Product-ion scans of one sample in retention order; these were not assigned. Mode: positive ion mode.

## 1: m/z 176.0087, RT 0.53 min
peak 95.0085 9999; peak 86.0019 3798; peak 104.0144 2313; peak 116.0059 2097; peak 103.9964 852; peak 125.0124 826; peak 146.0064 709; peak 76.9973 645; peak 86.9962 609; peak 99.0030 472; peak 117.9959 402; peak 87.9276 397; peak 107.9876 395; peak 102.9508 348

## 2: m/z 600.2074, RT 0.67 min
peak 413.1225 9999; peak 244.0478 5361; peak 262.0581 5161; peak 226.0375 1994; peak 395.1115 1255; peak 414.1265 1216; peak 208.0271 599; peak 245.0516 527; peak 216.0532 313; peak 227.0404 237; peak 396.1139 234; peak 263.0614 227

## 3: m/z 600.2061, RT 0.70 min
peak 413.1224 9999; peak 262.0585 5331; peak 244.0482 4924; peak 226.0374 2217; peak 395.1133 1334; peak 414.1238 1157; peak 208.0269 758; peak 263.0635 583; peak 245.0550 399; peak 216.0529 266; peak 200.0597 223; peak 116.0029 207

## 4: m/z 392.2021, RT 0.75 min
peak 170.0801 9999; peak 128.0697 5639; peak 188.0910 4038; peak 142.0856 3261; peak 146.0798 2066; peak 100.0748 1877; peak 171.0818 818; peak 111.0425 609; peak 129.0709 434; peak 110.0591 353; peak 86.0600 267; peak 189.0943 250; peak 143.0885 215

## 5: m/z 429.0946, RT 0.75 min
peak 242.0092 9999; peak 260.0183 8637; peak 214.0162 6025; peak 411.0815 3415; peak 131.9732 2398; peak 225.0003 2275; peak 224.0045 1915; peak 198.0248 1742; peak 261.0244 1567; peak 115.9748 1543; peak 412.0898 1534; peak 278.0340 1529; peak 232.0229 1466; peak 141.9678 1440

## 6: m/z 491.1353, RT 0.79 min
peak 413.1211 9999; peak 244.0485 8466; peak 262.0573 6957; peak 226.0382 3288; peak 395.1125 2315; peak 198.0447 897; peak 414.1227 847; peak 208.0280 696; peak 183.0180 662; peak 182.0472 660; peak 201.0299 524; peak 200.0610 514; peak 396.1138 492; peak 263.0567 476

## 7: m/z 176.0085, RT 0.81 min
peak 95.0073 9999; peak 86.0019 7011; peak 116.0083 2881; peak 104.0129 2805; peak 86.9906 2093; peak 97.0073 1354; peak 117.0018 1236; peak 106.9863 1221; peak 76.9974 973; peak 96.0118 951; peak 69.9798 940; peak 118.9527 865; peak 146.0039 862; peak 126.0094 829

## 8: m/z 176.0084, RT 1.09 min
peak 95.0089 9999; peak 116.0050 4165; peak 104.0134 3369; peak 86.0033 2334; peak 146.0063 1593; peak 86.9968 1517; peak 76.9971 1211; peak 125.0108 1070; peak 96.0016 912; peak 107.0041 723; peak 100.9988 717; peak 89.9993 593; peak 115.9834 582; peak 118.9935 566

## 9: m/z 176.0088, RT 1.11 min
peak 95.0095 9999; peak 116.0070 6879; peak 104.0150 6635; peak 86.0041 4328; peak 95.9986 2671; peak 146.0071 2593; peak 77.9887 1806; peak 118.0051 1522; peak 107.0011 973; peak 105.0147 834; peak 79.0207 747; peak 98.9846 736; peak 136.9561 655; peak 147.0011 634

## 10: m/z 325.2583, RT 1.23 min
peak 109.1009 9999; peak 127.1117 9325; peak 145.1213 7284; peak 83.0843 4521; peak 97.1000 2656; peak 163.1335 2035; peak 146.1260 1905; peak 81.0683 1085; peak 85.0592 887; peak 81.9481 710; peak 115.1082 685; peak 79.0541 551; peak 127.0912 521; peak 98.1028 493

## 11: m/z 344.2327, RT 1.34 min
peak 182.1081 9999; peak 219.0957 4643; peak 237.0998 2998; peak 201.0787 2619; peak 191.1139 2494; peak 173.1040 1804; peak 207.0899 1789; peak 263.1663 1767; peak 205.0756 1676; peak 119.0523 1514; peak 187.0643 1359; peak 137.0619 1329; peak 147.0323 1222; peak 182.0624 1167

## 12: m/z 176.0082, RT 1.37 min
peak 95.0083 9999; peak 104.0132 5922; peak 116.0045 4069; peak 86.0022 2561; peak 95.9965 2113; peak 106.9983 1991; peak 146.0098 1902; peak 86.9958 1742; peak 79.9861 1428; peak 118.0292 1200; peak 77.9866 1162; peak 99.9955 1137; peak 105.0157 1137; peak 104.9547 1124

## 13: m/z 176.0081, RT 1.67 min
peak 95.0089 9999; peak 104.0141 4628; peak 86.0014 3066; peak 116.0052 1972; peak 146.0083 1963; peak 125.0122 1088; peak 86.9920 1050; peak 76.9953 1044; peak 109.9862 749; peak 106.9999 635; peak 108.9900 587; peak 96.0031 556; peak 109.0262 425; peak 77.9851 402

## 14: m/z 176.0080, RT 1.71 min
peak 95.0100 9999; peak 116.0059 6254; peak 104.0137 5703; peak 86.0041 4467; peak 96.0000 2846; peak 107.0006 2146; peak 137.0011 1525; peak 86.9921 1503; peak 146.0096 1401; peak 76.9974 1398; peak 95.9591 1366; peak 87.9983 1003; peak 119.1168 892; peak 103.9502 888

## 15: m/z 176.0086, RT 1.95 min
peak 95.0094 9999; peak 104.0131 7114; peak 86.0034 6332; peak 116.0060 2927; peak 118.9865 1788; peak 125.0111 879; peak 71.9517 793; peak 128.9990 635; peak 116.9920 631; peak 137.0008 605; peak 117.9999 591; peak 86.9919 542; peak 95.9997 499; peak 146.0064 476

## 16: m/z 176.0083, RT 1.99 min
peak 116.0069 9999; peak 104.0149 8095; peak 95.0074 6669; peak 86.0025 5639; peak 146.0074 3503; peak 116.9965 2468; peak 97.0024 2038; peak 86.9938 1802; peak 96.0134 1544; peak 76.9382 1177; peak 118.0002 1173; peak 98.0706 1146; peak 109.9899 1062; peak 77.9776 832

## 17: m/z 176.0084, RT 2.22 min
peak 95.0092 9999; peak 86.0030 3398; peak 116.0053 2942; peak 104.0132 2922; peak 125.0124 1396; peak 86.9990 1039; peak 118.9936 907; peak 96.0083 788; peak 146.0134 492; peak 108.9951 347; peak 107.9964 326; peak 116.0800 261; peak 97.9926 229

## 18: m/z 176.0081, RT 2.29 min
peak 95.0084 9999; peak 104.0151 5605; peak 116.0053 4453; peak 125.0115 2074; peak 87.9908 1723; peak 146.0062 1377; peak 96.0112 1361; peak 76.9977 1317; peak 86.0038 1265; peak 106.9984 744; peak 86.9929 630; peak 116.8846 489; peak 99.9902 481; peak 117.9980 463

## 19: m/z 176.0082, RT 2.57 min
peak 95.0089 9999; peak 116.0061 3195; peak 86.0025 2734; peak 104.0132 2490; peak 125.0091 1686; peak 95.9978 1452; peak 76.9990 1209; peak 86.9924 1138; peak 103.9955 998; peak 74.0115 382; peak 116.9903 357; peak 137.0036 351; peak 105.0087 347; peak 96.9987 313

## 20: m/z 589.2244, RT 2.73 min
peak 277.1111 9999; peak 231.1045 8271; peak 295.1193 6122; peak 235.0634 5712; peak 177.0577 5317; peak 259.1003 5156; peak 207.0695 3601; peak 191.0389 3005; peak 137.0647 2430; peak 233.0783 2375; peak 205.0535 2279; peak 178.0619 1745; peak 213.0818 1684; peak 190.0498 1521

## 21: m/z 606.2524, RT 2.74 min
peak 235.0622 9999; peak 295.1182 9262; peak 259.0976 9062; peak 231.1023 8085; peak 277.1061 5678; peak 207.0664 3769; peak 205.0488 3088; peak 213.0918 2143; peak 177.0548 1971; peak 233.0827 1865; peak 219.0669 1858; peak 296.1322 1365; peak 215.1100 1318; peak 606.2559 1294

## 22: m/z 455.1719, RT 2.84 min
peak 377.1619 9999; peak 191.0340 2500; peak 378.1649 1643; peak 160.0524 1240; peak 206.0582 1064; peak 205.0502 1061; peak 219.0662 415; peak 192.0403 245

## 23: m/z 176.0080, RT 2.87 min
peak 95.0107 9999; peak 104.0152 8432; peak 76.9977 6064; peak 86.0042 4780; peak 86.9936 4428; peak 116.0040 2378; peak 94.9940 1387; peak 77.9824 1276; peak 154.9693 1251; peak 113.0191 1131; peak 96.0000 1050; peak 80.9791 977; peak 74.9712 929; peak 118.9459 765

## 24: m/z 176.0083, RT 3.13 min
peak 95.0095 9999; peak 104.0152 6904; peak 86.0045 3625; peak 146.0083 2141; peak 95.9999 1748; peak 86.9950 1069; peak 116.0053 1019; peak 125.0151 925; peak 85.9771 856; peak 76.9978 835; peak 87.9963 606; peak 109.9914 601; peak 105.0047 578; peak 100.9378 488

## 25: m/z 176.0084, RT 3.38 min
peak 95.0091 9999; peak 104.0140 6274; peak 116.0043 4423; peak 86.0023 4006; peak 125.0108 2431; peak 146.0069 2394; peak 95.9993 1417; peak 108.9964 734; peak 105.0118 610; peak 76.9983 542; peak 117.9984 456; peak 106.9836 444; peak 77.9958 351; peak 109.9846 293

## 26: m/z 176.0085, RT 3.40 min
peak 95.0088 9999; peak 104.0141 3632; peak 107.0019 2568; peak 116.0049 2086; peak 86.0014 2003; peak 95.9977 1133; peak 105.0093 940; peak 76.9983 704; peak 77.9893 612; peak 108.0343 491; peak 116.1316 439; peak 86.9935 423; peak 146.0088 404; peak 88.9903 402

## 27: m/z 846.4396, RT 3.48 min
peak 119.0854 9999; peak 415.2176 4841; peak 135.0811 3650; peak 281.1392 1719; peak 416.2206 1327; peak 107.0853 1305; peak 129.0547 1167; peak 147.0661 1127; peak 282.1481 1112; peak 136.0844 928; peak 145.0996 775; peak 73.0242 625; peak 91.0547 625; peak 221.1172 594

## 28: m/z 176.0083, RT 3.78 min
peak 95.0083 9999; peak 86.0038 8969; peak 104.0146 7714; peak 116.0067 7563; peak 95.9995 2199; peak 146.0054 1855; peak 125.0126 1451; peak 136.9928 1235; peak 109.9883 1189; peak 105.0116 1148; peak 107.0010 1116; peak 87.9992 1061; peak 87.0019 955; peak 108.9940 836

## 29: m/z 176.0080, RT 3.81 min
peak 95.0087 9999; peak 104.0137 4814; peak 125.0131 4223; peak 86.0041 3711; peak 116.0048 3222; peak 86.9934 1708; peak 106.9967 1324; peak 91.8931 1091; peak 77.9891 868; peak 115.9694 857; peak 81.9945 788; peak 134.0041 781; peak 140.9779 767; peak 147.0030 726

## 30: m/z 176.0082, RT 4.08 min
peak 95.0104 9999; peak 116.0073 5395; peak 86.0045 4602; peak 104.0133 1949; peak 125.0085 1894; peak 86.9939 1695; peak 145.9258 1691; peak 76.9963 1669; peak 106.9934 1119; peak 120.9602 961; peak 146.0103 911; peak 87.9999 889; peak 96.9977 829; peak 96.0052 784

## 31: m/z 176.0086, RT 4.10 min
peak 95.0095 9999; peak 86.0020 3808; peak 116.0079 2363; peak 104.0142 1848; peak 146.0072 853; peak 87.9992 793; peak 87.0788 672; peak 120.0021 644; peak 125.0130 633; peak 139.9792 633; peak 79.0194 602; peak 159.0641 501; peak 86.9954 498; peak 116.0660 289

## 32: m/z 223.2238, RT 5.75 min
peak 150.1366 9999; peak 206.2015 1605; peak 108.0903 1483; peak 91.0526 1461; peak 94.0752 1434; peak 165.0747 1406; peak 170.9648 1202; peak 118.9669 1108; peak 149.1338 1048; peak 93.0737 1015; peak 153.9580 1015; peak 154.9490 993; peak 79.0541 982; peak 109.0651 932

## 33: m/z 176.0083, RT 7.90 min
peak 95.0088 9999; peak 116.0055 5693; peak 104.0148 4189; peak 86.0037 3899; peak 146.0074 1654; peak 125.0110 1489; peak 86.9919 1116; peak 107.0006 618; peak 96.0108 592; peak 105.0123 562; peak 77.9875 451; peak 85.9793 369; peak 103.9948 305; peak 87.9966 292

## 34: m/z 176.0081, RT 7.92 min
peak 95.0090 9999; peak 104.0141 5331; peak 86.0032 3855; peak 116.0054 3742; peak 96.0003 1276; peak 125.0114 1245; peak 146.0073 1217; peak 86.9932 721; peak 76.9966 619; peak 107.0018 595; peak 107.9878 421; peak 137.0028 350; peak 77.9874 278; peak 85.9803 259

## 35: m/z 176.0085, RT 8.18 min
peak 95.0088 9999; peak 104.0149 5620; peak 116.0053 5180; peak 86.0033 2462; peak 96.0009 1715; peak 106.9986 1141; peak 76.9991 986; peak 117.0031 882; peak 86.9924 850; peak 97.0010 759; peak 137.0013 673; peak 146.0094 666; peak 138.9636 479; peak 76.9319 448

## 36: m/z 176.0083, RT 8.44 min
peak 95.0086 9999; peak 104.0137 5566; peak 116.0053 4748; peak 86.0035 4514; peak 125.0089 3259; peak 95.9988 2612; peak 76.9955 1143; peak 77.9853 1079; peak 117.0009 997; peak 104.1010 828; peak 86.9929 735; peak 157.9411 729; peak 81.9967 657; peak 146.0083 628

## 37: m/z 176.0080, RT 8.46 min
peak 95.0098 9999; peak 86.0030 4301; peak 96.0003 3332; peak 104.0154 2927; peak 86.9943 2917; peak 76.9993 1758; peak 146.0055 1477; peak 116.0053 1338; peak 103.9948 932; peak 106.9998 469; peak 108.9915 445; peak 137.0037 445; peak 125.0123 441; peak 86.9690 434

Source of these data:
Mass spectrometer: Maxis II HD Bruker q-TOF
Sample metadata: material: 2-(3-methyloxan-4-yl)ethanol; run type: standard
Data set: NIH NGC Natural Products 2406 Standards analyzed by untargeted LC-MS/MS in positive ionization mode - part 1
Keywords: Natural Products, NIH, Standards, Spectral libraries, Pure compounds
